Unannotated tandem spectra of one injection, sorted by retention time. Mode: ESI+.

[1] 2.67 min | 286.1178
205.092 100
183.078 42
161.065 40
207.054 24
251.080 24
277.096 18
163.028 16
233.069 13
181.038 13
139.052 12
189.044 9
225.064 7
145.017 6
148.058 5
126.045 4
119.001 3
100.992 3
252.084 2
137.011 2
206.092 2
278.100 2
207.086 2
184.079 2
160.057 2

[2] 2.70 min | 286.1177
205.092 100
183.078 51
161.064 43
251.080 30
233.069 21
207.053 20
163.027 20
139.050 16
277.094 12
189.043 12
181.038 12
119.001 10
105.034 10
225.065 9
149.011 7
197.014 7
148.058 6
215.028 6
208.058 6
207.089 5
205.021 5

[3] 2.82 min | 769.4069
553.322 100
523.311 76
307.203 71
277.191 64
335.194 51
305.186 50
434.266 34
554.324 32
404.255 30
196.134 22
308.131 21
535.314 19
536.315 18
219.133 17
317.183 17
524.313 16
308.203 15
325.213 15
615.258 14
769.402 14
306.191 14
416.253 11
405.252 11
227.173 11
336.204 10
343.218 10
353.212 10
392.193 10

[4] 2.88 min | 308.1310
227.105 100
205.090 38
161.064 33
251.081 27
183.078 26
207.053 18
233.071 18
277.092 16
181.042 9
163.028 8
189.045 8
231.051 6
225.067 6
145.016 5
105.033 5

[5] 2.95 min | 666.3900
133.085 100
459.280 89
666.389 53
177.112 43
89.060 30
460.283 28
483.237 11
622.028 9
221.140 9
134.088 8
415.252 6
461.281 5
503.252 5
178.116 5
265.166 5
283.178 4
337.102 4
338.109 4
459.222 4
87.045 4
353.211 4
222.143 3
175.096 3
469.175 3
484.244 3
239.151 3
371.231 3
309.192 3

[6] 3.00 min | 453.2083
453.209 100
451.215 46
393.209 9
277.095 2
251.081 2
249.065 2
231.052 2
394.208 2
293.138 2
227.103 2
365.148 1
233.069 1
321.121 1
149.059 1

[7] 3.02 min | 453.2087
451.215 100
453.211 25
393.208 22
293.144 4
394.214 4

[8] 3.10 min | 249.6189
207.054 100
163.028 81
161.065 62
181.038 60
233.070 54
227.104 45
189.043 40
145.017 39
205.091 36
139.052 34
183.078 34
100.990 26
119.001 25
225.064 24
137.012 19
148.057 18
126.043 14
174.073 10
208.057 8
152.060 7
196.086 6
161.013 5
143.001 5
135.050 5
234.074 5
205.038 4
231.055 4
113.036 4

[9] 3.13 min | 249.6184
207.054 100
163.028 89
181.038 63
161.065 60
233.070 52
145.017 40
227.105 39
189.044 37
205.091 32
183.078 32
119.001 31
225.064 27
139.051 26
100.991 23
137.012 19
148.057 14
174.072 11
126.044 11
208.058 8
196.085 8
129.069 8
159.080 8
161.012 7
143.002 7
157.064 7
113.036 7
170.073 7
152.061 6

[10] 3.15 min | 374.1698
293.143 100
271.131 22
277.095 8
251.080 8
374.170 7
233.069 7
249.118 7
294.146 6
183.079 5
321.123 5
218.100 5
161.065 5
196.085 5
207.052 4
365.150 4
174.072 4
149.061 4
227.104 3
205.093 3
240.113 3
189.043 3
181.037 2
314.151 2
89.060 2
303.113 2
295.140 2

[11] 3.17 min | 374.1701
293.143 100
271.131 27
149.060 9
207.052 8
251.081 7
161.064 6
365.149 6
227.104 5
294.143 5
249.115 5
277.096 4
233.069 4
218.101 4
321.127 4
215.023 4
183.080 3
314.143 3
240.115 3
205.093 3
295.137 3
179.001 3
303.124 3
112.991 2
196.087 2
374.170 2
105.034 2
131.001 2
174.070 2

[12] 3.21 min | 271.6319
207.054 100
251.080 89
163.028 62
233.070 62
161.065 58
249.117 55
181.038 46
189.043 36
183.078 29
227.105 27
145.017 27
225.064 23
205.091 22
139.052 21
174.072 18
119.001 18
100.991 15
137.011 14
196.086 14
148.057 11
126.043 9
252.084 8
208.058 7
152.060 7
218.099 6
205.039 5
234.073 4
161.012 4

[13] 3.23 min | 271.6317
207.053 100
251.080 90
163.028 72
161.065 58
249.117 53
181.038 49
233.069 48
189.043 35
183.078 27
227.104 27
145.016 24
139.052 23
205.091 21
225.064 21
119.002 19
174.073 16
100.991 16
196.086 13
137.012 12
148.057 11
126.044 10
152.060 9
252.084 7
205.039 7
234.074 6
218.098 6
208.057 5
240.111 4

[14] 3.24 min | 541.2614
539.267 100
541.262 91
213.123 16
481.263 9
215.085 2
187.091 2
214.128 2

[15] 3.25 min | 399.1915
144.102 100
399.193 71
315.659 69
315.154 63
215.024 34
149.060 33
316.157 24
197.014 21
207.053 20
251.080 19
161.065 19
70.066 18
271.127 16
150.065 15
285.072 15
365.155 14
105.035 14
183.074 14
257.186 13
177.115 13
115.962 12
277.097 12
215.060 12
179.002 12
227.107 11
267.054 10
128.107 10
95.049 10

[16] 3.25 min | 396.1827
315.157 100
315.659 32
293.148 24
271.129 14
251.080 13
149.061 12
215.023 11
316.156 9
277.091 9
207.054 8
89.059 8
133.084 8
321.117 6
121.066 6
105.036 6
161.067 5
183.081 5
239.148 5
233.064 5
218.100 5
285.061 5

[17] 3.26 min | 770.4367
133.086 100
591.359 66
177.112 46
89.060 40
592.361 22
770.433 22
265.162 11
134.088 7
213.124 7
593.361 6
221.138 6
309.198 5
547.322 5
178.113 5
623.041 5
219.122 4
175.096 4
353.218 4

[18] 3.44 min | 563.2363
319.106 100
301.096 32
263.081 24
133.086 20
320.110 17
245.070 12
89.059 11
247.092 10
563.238 9
337.105 7
177.112 6
302.097 5
213.124 3
227.062 3
248.097 3
342.122 3
337.172 3
321.110 3
159.093 2

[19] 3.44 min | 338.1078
251.080 100
315.156 82
277.097 71
207.053 69
233.070 56
163.028 36
174.073 35
161.065 34
321.122 34
196.086 32
218.099 28
240.112 27
181.038 25
183.078 25
315.659 25
189.043 22
205.091 18
293.145 18
225.065 17
227.105 15
262.124 14
89.060 14
145.017 14
252.086 12
133.086 11
139.052 11
303.112 10
271.132 10

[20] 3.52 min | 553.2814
553.282 100
551.305 16
299.108 13
365.133 12
412.187 6
213.122 5
207.115 3
365.194 2
367.177 2
300.103 2
359.185 2
550.269 2
327.099 2
367.142 2
337.101 2
366.134 2
181.046 2
263.083 1
261.042 1
228.074 1
345.054 1
363.151 1
149.058 1
507.279 1
508.283 1
297.104 1
362.156 1
366.208 1

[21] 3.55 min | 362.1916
362.192 100
359.684 56
251.079 28
89.059 26
105.033 25
133.085 24
163.075 24
207.053 18
360.186 17
277.095 16
233.068 16
359.187 15
163.029 13
161.066 11
337.673 10
252.084 9
177.110 9
263.082 9
218.098 9
196.084 7
181.039 7
338.173 7
278.099 6
360.684 6
189.044 6
240.114 6
321.120 6
225.066 6

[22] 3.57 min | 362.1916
163.076 100
105.033 73
362.190 48
359.685 38
89.059 34
207.049 27
359.181 25
164.080 18
215.019 17
133.083 15
360.183 15
251.078 13
245.068 12
277.091 12
360.687 10
233.066 9
177.114 8
106.037 8
147.043 8
218.097 8
252.090 8
144.074 8
337.673 8
221.137 8
234.073 8
197.010 8
263.081 8

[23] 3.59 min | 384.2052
384.205 100
381.698 26
89.060 18
133.086 12
381.195 12
382.200 10
251.081 10
177.113 9
277.095 8
207.055 7
359.685 7
233.070 6
196.086 4
161.066 4
163.028 3
359.183 3
181.039 3
189.043 3
382.701 3
278.100 3
240.113 3
321.121 2
252.085 2
218.098 2
221.138 2
303.110 2
144.077 2
365.146 2

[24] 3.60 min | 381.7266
89.060 100
251.080 88
359.183 79
133.086 71
277.095 68
233.069 58
207.054 57
240.112 43
218.099 41
196.086 40
177.112 39
321.123 34
359.685 31
163.029 25
262.124 24
174.073 23
161.064 21
365.148 20
284.139 19
189.043 18
181.038 16
225.064 16
337.172 15
144.076 14
249.117 14
139.053 13
183.079 12
145.018 12

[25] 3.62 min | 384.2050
384.206 100
381.696 34
89.060 25
133.084 14
207.055 13
251.080 13
277.094 13
177.113 11
382.198 10
359.686 9
381.194 9
233.072 9
196.085 7
107.049 6
240.112 6
249.099 5
225.062 5
262.124 5
218.097 5
161.065 5
365.147 5
359.187 5
181.041 4
144.077 4
331.216 4
287.144 4
163.026 4
223.146 4

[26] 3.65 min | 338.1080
338.109 100
105.035 43
336.218 29
318.210 22
157.080 19
121.068 18

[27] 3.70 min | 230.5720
215.023 100
105.034 84
197.012 67
149.060 39
179.002 36
160.991 19
95.049 12
216.025 10
106.037 10
163.027 8
77.039 8
198.016 6
117.001 5
150.063 4
181.039 4
137.011 3
145.018 3
119.002 3
100.991 3
180.005 3
219.014 2

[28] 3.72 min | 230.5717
215.023 100
105.034 93
197.012 72
149.060 40
179.001 39
160.991 18
95.049 13
106.037 12
77.039 9
163.027 9
216.027 8
198.014 7
150.063 6
181.038 5
117.002 4
180.005 4
145.018 4
119.001 4
100.990 3
184.003 2
219.017 2

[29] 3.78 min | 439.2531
233.078 100
133.085 30
89.059 29
437.241 18
177.112 15
105.034 10
231.100 9
334.099 7
160.043 6
283.026 6
102.066 5
149.061 5
80.055 4
144.077 4
285.064 4
155.100 4
166.088 3
267.060 3
215.025 3
181.048 3
73.030 3
221.137 3
87.046 3
107.070 3
247.089 3
151.040 3
319.106 3
245.083 3

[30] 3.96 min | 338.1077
338.110 100
215.022 50
197.010 49
297.042 31
105.034 24
285.067 19
179.000 19
121.101 18
149.060 17
275.060 15

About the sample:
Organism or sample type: Homo sapiens
Acquired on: maXis
Preparation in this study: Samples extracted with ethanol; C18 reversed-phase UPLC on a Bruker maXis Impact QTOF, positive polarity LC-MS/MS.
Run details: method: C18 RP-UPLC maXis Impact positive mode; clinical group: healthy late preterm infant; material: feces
